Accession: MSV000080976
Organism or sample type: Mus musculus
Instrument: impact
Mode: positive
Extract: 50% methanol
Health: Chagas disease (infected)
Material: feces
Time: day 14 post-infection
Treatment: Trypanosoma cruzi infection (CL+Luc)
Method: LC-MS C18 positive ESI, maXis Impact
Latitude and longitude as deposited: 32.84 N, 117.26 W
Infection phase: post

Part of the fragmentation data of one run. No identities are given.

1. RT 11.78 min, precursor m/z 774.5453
725.832:100 725.500:98 726.166:65 467.311:40 424.274:35 737.503:29 726.503:29 438.290:28 511.337:27 117.095:27 409.269:27 175.136:24 395.253:22 505.335:22 767.510:22 447.295:22 525.348:22 380.249:22 157.127:21 540.361:21 679.461:21 482.315:19

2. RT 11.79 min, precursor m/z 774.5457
725.499:100 725.834:97 726.169:72 511.335:40 482.318:39 726.504:36 424.274:34 467.313:34 117.095:33 447.294:33 453.298:32 438.290:31 563.378:29 540.356:28 496.330:28 767.516:28 395.254:27 679.462:27 737.499:25 99.086:25 598.399:24 175.137:23

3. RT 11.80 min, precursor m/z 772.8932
725.832:100 726.171:79 725.500:75 117.096:49 726.502:43 447.294:35 453.295:35 226.954:35 511.340:34 438.294:34 737.502:33 525.356:31 496.333:30 175.137:29 380.249:29 157.127:28 467.312:28 767.509:27 563.378:27 395.248:26 540.359:25 389.253:24

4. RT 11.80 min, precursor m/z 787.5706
679.466:100 117.097:93 175.138:90 533.349:75 446.292:71 725.835:71 740.839:69 388.243:68 467.313:67 504.327:67 737.503:67 505.333:65 409.266:63 87.050:60 447.297:60 157.127:60 740.509:57 591.391:56 562.372:54 99.085:53 496.333:53 563.381:51

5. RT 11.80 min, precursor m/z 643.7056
640.920:100 640.403:79 641.433:67 505.335:43 468.303:42 641.677:41 460.306:39 641.934:38 409.267:37 438.290:34 496.328:32 554.372:31 637.411:31 438.793:30 489.318:30 628.912:30 446.294:29 526.348:29 511.837:27 598.394:27 504.330:27 419.264:26

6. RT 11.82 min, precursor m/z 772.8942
725.830:100 726.168:94 725.499:94 117.095:50 424.270:46 467.309:44 175.136:42 482.316:42 438.289:41 679.461:39 496.333:33 453.295:33 233.178:33 419.264:32 409.275:32 621.416:31 767.515:30 157.126:29 447.290:29 737.501:28 651.427:28 389.252:28

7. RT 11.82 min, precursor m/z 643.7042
641.412:100 640.914:88 640.404:69 641.922:63 641.681:55 467.314:52 496.329:52 554.375:49 482.320:49 489.328:44 467.811:43 438.286:42 525.353:41 511.331:41 447.293:38 497.317:38 541.360:38 226.955:37 577.380:36 313.203:36 439.281:36 417.264:35

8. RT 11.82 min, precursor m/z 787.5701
533.354:100 175.137:96 438.287:94 475.306:82 409.270:81 504.332:80 447.296:72 417.267:69 505.332:69 117.096:67 591.395:67 405.244:63 525.353:61 621.422:61 785.519:60 467.312:60 679.464:58 115.080:57 496.330:57 620.414:56 695.458:55 389.250:55

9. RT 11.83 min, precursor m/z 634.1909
226.956:100 158.967:49 631.421:37 632.404:25 467.812:23 90.981:21 577.384:20 362.928:19 631.165:19 175.135:18 467.306:18 453.289:17 389.254:17 402.256:17 424.279:17 496.332:17 569.379:15 432.274:14 87.048:14 605.925:13 562.382:13 482.328:13

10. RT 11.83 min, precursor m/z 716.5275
714.728:100 714.979:78 714.475:56 438.291:35 467.312:35 496.333:32 409.271:30 447.293:27 117.097:25 175.138:25 505.335:21 621.417:20 389.252:19 496.835:19 554.371:18 679.461:18 525.350:18 380.251:17 467.811:17 157.126:16 233.177:16 563.375:14

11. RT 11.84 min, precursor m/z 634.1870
634.177:100 226.955:18 631.404:11 158.967:11 482.316:6 632.407:5 117.095:5 467.318:5 90.983:5 389.254:5 525.359:5 554.378:4 446.289:4 505.341:4 630.667:4 438.293:4 489.323:4 496.828:4 563.377:3 533.352:3 409.268:3 631.184:3

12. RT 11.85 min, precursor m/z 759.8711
740.512:100 740.173:73 518.348:47 438.291:36 740.845:35 409.270:35 525.350:35 431.280:33 380.251:29 402.261:29 489.328:29 737.508:28 117.095:28 665.449:28 467.821:27 467.311:26 389.254:25 447.297:25 375.236:25 583.399:25 226.957:23 175.138:23
